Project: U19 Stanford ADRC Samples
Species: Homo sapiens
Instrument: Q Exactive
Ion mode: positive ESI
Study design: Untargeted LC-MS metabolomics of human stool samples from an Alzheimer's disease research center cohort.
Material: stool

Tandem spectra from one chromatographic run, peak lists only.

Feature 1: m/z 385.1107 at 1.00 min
55.0546=109 56.0577=91 70.0654=334 71.0543=147 81.0337=196 91.8916=158 116.0708=179 157.1085=123 162.0218=137 222.8182=141 222.9783=111 223.0564=177 223.1079=188 225.1709=267 231.8649=133 260.1918=140 322.7093=125 385.1107=10000

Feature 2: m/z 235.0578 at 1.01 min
55.0548=180 81.0338=142 83.0493=144 86.0965=160 87.0442=209 95.0493=169 97.0648=163 100.0394=215 101.0599=300 111.0443=209 111.0805=158 134.0605=180 135.0556=405 137.1077=300 153.0914=135 155.1067=250 162.0913=145 173.1174=146 176.1073=280 188.1076=227 190.0869=194 199.0970=320 200.0712=224 204.1024=173 217.0972=144 218.0813=335 218.1178=269 235.0579=10000

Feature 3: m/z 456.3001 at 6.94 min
52.9086=562 54.9148=533 90.9766=1893 109.1018=605 130.9967=623 132.9541=622 159.0275=652 184.8895=2024 225.8786=721 252.8759=1167 347.3228=679 348.8647=740 389.2064=6665 390.2095=955 411.1884=10000 411.3910=799 412.1920=1780
